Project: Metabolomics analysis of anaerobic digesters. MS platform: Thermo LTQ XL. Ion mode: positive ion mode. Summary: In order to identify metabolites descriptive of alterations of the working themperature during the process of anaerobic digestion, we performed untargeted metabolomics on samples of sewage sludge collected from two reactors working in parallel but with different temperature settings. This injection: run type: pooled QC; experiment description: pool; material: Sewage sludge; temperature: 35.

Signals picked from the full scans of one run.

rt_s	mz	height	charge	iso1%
625	326.067	4.2e4	-	-
625	219.017	3.8e4	-	-
625	609.175	2.4e4	-	-
625	196.952	2.1e4	-	-
625	158.012	1.8e4	-	-
625	114.091	1.3e4	-	-
625	104.992	1.3e5	-	-
626	140.001	6.8e4	-	-
626	170.128	3.1e4	-	-
626	419.277	2.4e4	-	-
626	212.087	2.0e4	-	-
626	567.328	1.3e4	-	-
626	269.100	1.2e4	-	-
626	222.152	9.7e3	-	-
627	363.006	6.3e4	-	-
627	204.141	1.7e4	-	-
627	278.955	1.6e4	-	-
627	218.943	1.6e4	-	-
628	450.650	2.5e4	-	-
629	140.068	2.4e5	-	-
629	347.032	1.8e5	-	-
629	593.201	1.1e5	-	-
629	104.986	5.1e4	-	-
629	326.068	3.9e4	-	-
629	568.176	3.7e4	-	-
629	240.999	3.5e4	-	-
629	375.250	2.7e4	-	-
629	156.042	2.4e4	-	-
629	463.303	1.9e4	-	-
630	277.062	1.1e5	-	-
630	262.981	1.0e5	-	-
630	299.044	8.2e4	-	-
630	64.015	6.1e4	-	-
630	331.080	3.2e4	-	-
630	222.005	2.7e4	-	-
630	406.073	2.6e4	-	-
630	366.054	1.2e4	-	-
631	180.978	8.0e4	-	-
631	241.110	2.4e4	-	-
631	146.093	2.4e4	-	-
631	349.027	2.2e4	-	-
631	239.053	1.7e4	-	-
631	268.083	1.5e4	-	-
631	96.922	1.4e4	-	-
632	451.017	3.0e4	-	-
632	507.329	2.6e4	-	-
633	369.014	8.3e4	-	-
633	331.081	4.0e4	-	-
633	240.103	2.6e4	-	-
633	173.787	1.2e4	-	-
633	625.153	1.6e4	-	-
633	121.974	1.5e4	-	-
633	146.094	1.3e4	-	-
634	367.069	3.6e4	-	-
634	262.085	2.0e4	-	-
634	204.967	1.9e4	-	-
635	529.078	1.3e5	1	19
635	499.186	4.6e4	-	-
635	165.009	1.8e4	-	-
636	447.076	3.0e5	1	12
636	261.093	5.8e4	-	-
636	239.100	5.3e4	-	-
636	543.150	4.4e4	-	-
636	381.047	3.4e4	-	-
636	521.168	3.3e4	-	-
636	239.095	2.6e4	-	-
636	477.204	2.6e4	-	-
636	194.625	1.8e4	-	-
637	263.084	1.1e5	-	-
637	186.987	7.5e4	-	-
637	268.990	6.6e4	-	-
637	239.112	5.7e4	-	-
637	693.086	4.7e4	-	-
637	261.082	3.8e4	-	-
637	261.080	3.8e4	-	-
637	93.808	2.2e4	-	-
638	611.082	7.3e4	1	26
638	106.996	5.3e4	-	-
638	285.065	4.3e4	-	-
638	65.012	3.2e4	-	-
638	268.983	2.8e4	-	-
638	268.097	2.5e4	-	-
639	82.945	3.6e4	-	-
640	106.045	1.9e4	-	-
640	309.098	1.3e5	-	-
640	186.982	3.6e4	-	-
640	61.310	2.6e4	-	-
641	268.985	4.4e4	-	-
641	350.993	2.9e4	-	-
641	186.978	2.5e4	-	-
641	66.149	2.1e4	-	-
642	186.988	7.3e4	-	-
643	186.992	2.5e5	-	-
643	186.999	2.2e5	-	-
643	268.992	1.3e5	-	-
643	269.006	1.3e5	-	-
643	134.019	2.8e4	-	-
643	254.983	2.1e4	-	-
644	104.961	8.2e4	-	-
644	104.982	3.9e4	-	-
